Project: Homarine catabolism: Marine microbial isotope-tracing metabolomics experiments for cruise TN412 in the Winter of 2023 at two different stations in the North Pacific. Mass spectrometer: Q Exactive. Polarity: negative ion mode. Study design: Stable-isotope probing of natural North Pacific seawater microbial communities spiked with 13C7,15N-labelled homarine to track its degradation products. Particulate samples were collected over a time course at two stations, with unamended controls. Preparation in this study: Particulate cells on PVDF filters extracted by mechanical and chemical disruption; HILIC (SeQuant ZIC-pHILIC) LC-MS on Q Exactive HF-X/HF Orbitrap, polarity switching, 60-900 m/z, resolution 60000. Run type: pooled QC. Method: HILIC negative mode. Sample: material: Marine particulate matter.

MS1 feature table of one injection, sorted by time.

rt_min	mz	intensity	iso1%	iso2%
11.52	61.027	6.1e4	-	-
11.52	311.398	5.3e4	-	-
11.53	80.964	4.1e5	-	-
11.53	61.002	1.7e5	-	-
11.55	312.397	4.6e4	-	-
11.56	147.056	4.5e4	-	-
11.56	170.047	4.5e4	-	-
11.58	105.045	5.1e5	-	-
11.58	95.024	2.9e5	-	-
11.58	117.020	6.0e4	-	-
11.59	131.035	5.2e5	11	-
11.59	82.029	4.1e5	-	-
11.59	76.990	4.1e5	-	-
11.59	111.055	2.0e5	-	-
11.59	108.056	1.3e5	-	-
11.59	205.073	7.2e4	-	-
11.59	76.003	6.6e4	-	-
11.63	88.039	7.6e4	-	-
11.64	171.006	5.7e4	-	-
11.67	95.975	1.8e5	-	-
11.67	174.067	1.1e5	-	-
11.67	135.067	1.1e5	-	-
11.67	117.091	6.3e4	-	-
11.67	136.957	4.7e4	-	-
11.69	61.002	2.7e5	-	-
11.69	77.968	6.8e4	-	-
11.71	71.013	3.0e5	-	-
11.71	194.905	7.9e4	-	-
11.71	79.956	5.1e4	-	-
11.72	172.957	4.4e5	-	-
11.72	134.960	2.4e5	-	-
11.72	96.976	2.2e5	-	-
11.72	214.081	1.0e5	-	-
11.72	61.036	7.4e4	-	-
11.72	78.966	7.1e4	-	-
11.72	152.970	5.0e4	-	-
11.72	116.949	4.6e4	-	-
11.74	95.979	3.4e5	-	-
11.74	166.054	2.8e5	-	-
11.74	154.947	2.3e5	-	-
11.74	135.970	4.8e4	-	-
11.75	96.984	6.1e4	-	-
11.75	174.940	6.1e4	-	-
11.75	173.957	5.3e4	-	-
11.75	130.027	4.5e4	-	-
11.77	135.982	5.0e4	-	-
11.77	178.036	4.7e4	-	-
11.82	61.002	1.1e5	-	-
11.82	255.100	5.1e4	-	-
11.82	241.084	5.0e4	-	-
11.83	90.970	3.4e5	-	-
11.85	120.056	5.3e5	-	-
11.85	136.051	4.7e5	-	-
11.85	82.040	4.4e5	-	-
11.85	166.061	9.1e4	-	-
11.85	125.071	5.0e4	-	-
11.85	124.039	4.6e4	-	-
11.86	156.000	1.1e5	-	-
11.89	61.027	5.4e4	-	-
11.89	255.923	5.2e4	-	-
11.92	84.044	6.7e4	-	-
11.92	121.059	5.0e4	-	-
11.92	122.054	4.6e4	-	-
11.97	72.992	4.8e4	-	-
11.99	120.056	5.1e5	-	-
11.99	61.002	1.5e5	-	-
11.99	141.001	8.3e4	-	-
11.99	137.071	5.2e4	-	-
12.00	117.020	7.7e4	-	-
12.02	76.990	4.8e5	-	-
12.02	115.014	4.8e4	-	-
12.04	289.042	6.1e4	-	-
12.04	242.933	4.9e4	-	-
12.05	145.061	1.7e5	-	-
12.07	276.102	5.5e4	-	-
12.08	249.977	2.6e5	-	-
12.08	61.027	7.1e4	-	-
12.13	205.159	8.5e4	-	-
12.17	213.073	1.5e5	-	-
12.17	117.020	6.2e4	-	-
12.19	172.976	1.0e5	-	-
12.19	342.113	5.3e4	-	-
12.19	119.043	4.6e4	-	-
12.21	121.028	3.2e5	-	-
12.21	107.024	2.7e5	-	-
12.24	81.045	4.6e5	-	-
12.24	108.019	3.5e5	-	-
12.24	341.109	3.0e5	-	-
12.24	99.019	2.2e5	-	-
12.24	121.040	2.0e5	-	-
12.24	117.020	1.4e5	-	-
12.24	84.019	1.3e5	-	-
12.24	122.071	6.3e4	-	-
12.24	97.003	6.2e4	-	-
12.24	103.029	5.0e4	-	-
12.24	93.045	5.0e4	-	-
12.25	190.073	1.5e5	-	-
12.25	158.963	6.2e4	-	-
12.27	61.001	4.1e5	-	-
12.27	115.075	1.6e5	-	-
12.27	311.897	7.9e4	-	-
12.27	311.399	6.7e4	-	-
12.28	121.028	4.2e5	-	-
12.30	61.017	7.7e4	-	-
12.30	147.055	5.7e4	-	-
12.30	226.073	5.3e4	-	-
12.30	151.039	4.8e4	-	-
12.31	146.054	6.9e4	-	-
12.33	118.040	4.4e5	-	-
12.33	61.004	5.8e4	-	-
12.33	61.036	5.8e4	-	-
12.33	229.084	4.5e4	-	-
12.34	213.089	7.4e4	-	-
12.34	230.955	4.8e4	-	-
12.36	312.398	6.1e4	-	-
12.37	256.923	4.7e4	-	-
12.40	76.987	2.2e5	-	-
12.40	61.017	1.8e5	-	-
12.40	225.089	9.6e4	-	-
12.45	255.923	8.1e4	-	-
12.45	311.399	5.9e4	-	-
12.47	90.970	3.9e5	-	-
12.47	312.897	5.7e4	-	-
12.48	61.005	5.1e4	-	-
12.50	74.024	2.0e5	-	-
12.50	140.965	1.5e5	-	-
12.50	61.017	1.3e5	-	-
12.50	141.001	1.1e5	-	-
12.50	104.034	6.4e4	-	-
12.50	123.030	4.6e4	-	-
12.50	256.423	4.5e4	-	-
12.53	101.060	1.3e5	-	-
12.53	158.046	1.0e5	-	-
12.53	300.924	6.1e4	-	-
12.53	214.048	5.8e4	-	-
12.53	135.019	5.3e4	-	-
12.53	151.039	4.9e4	-	-
12.53	158.963	4.6e4	-	-
12.54	162.067	2.9e5	-	-
12.54	67.029	2.1e5	-	-
12.54	110.043	1.1e5	-	-
12.54	148.062	7.8e4	-	-
12.54	154.061	5.7e4	-	-
12.54	93.028	5.5e4	-	-
12.54	99.055	4.7e4	-	-
12.56	96.056	1.8e5	-	-
12.56	198.078	1.8e5	-	-
12.56	146.035	1.4e5	-	-
12.56	123.019	1.0e5	-	-
12.56	174.078	9.3e4	-	-
12.56	191.093	9.2e4	-	-
12.56	61.027	8.1e4	-	-
12.56	95.060	6.9e4	-	-
12.56	188.094	6.7e4	-	-
12.56	230.105	6.4e4	-	-
12.56	187.958	4.6e4	-	-
12.57	130.040	5.2e5	10	9
12.57	133.051	4.7e5	-	-
12.57	146.071	2.1e5	-	-
12.57	177.078	2.0e5	-	-
12.57	173.083	1.9e5	-	-
12.57	161.083	1.6e5	-	-
12.57	135.055	1.5e5	-	-
12.57	117.020	1.3e5	-	-
12.57	133.059	1.2e5	-	-
12.57	166.061	1.2e5	-	-
12.57	152.046	1.2e5	-	-
12.57	196.062	9.7e4	-	-
12.57	162.078	9.6e4	-	-
12.57	203.093	9.3e4	-	-
12.57	228.089	7.9e4	-	-
12.57	127.050	7.5e4	-	-
12.57	172.070	7.5e4	-	-
12.57	239.105	7.3e4	-	-
12.57	176.082	7.0e4	-	-
12.57	115.014	6.6e4	-	-
12.57	185.046	6.0e4	-	-
12.57	243.100	5.9e4	-	-
12.57	255.100	5.2e4	-	-
12.57	164.065	5.1e4	-	-
12.57	121.059	5.1e4	-	-
12.57	108.044	4.5e4	-	-
12.59	81.045	5.0e5	-	-
12.59	76.003	1.3e5	-	-
12.59	120.019	1.2e5	-	-
12.59	100.984	7.5e4	-	-
12.59	176.057	7.0e4	-	-
12.59	164.057	4.7e4	-	-
12.63	90.970	4.2e5	-	-
12.63	138.066	2.1e5	-	-
12.63	108.056	1.8e5	-	-
12.63	140.046	1.0e5	-	-
12.65	110.035	3.7e5	-	-
12.65	214.082	1.6e5	-	-
12.65	96.008	1.1e5	-	-
12.65	164.082	1.0e5	-	-
12.65	94.040	6.8e4	-	-
12.65	112.039	6.7e4	-	-
12.65	72.992	4.6e4	-	-
12.66	167.057	5.7e4	-	-
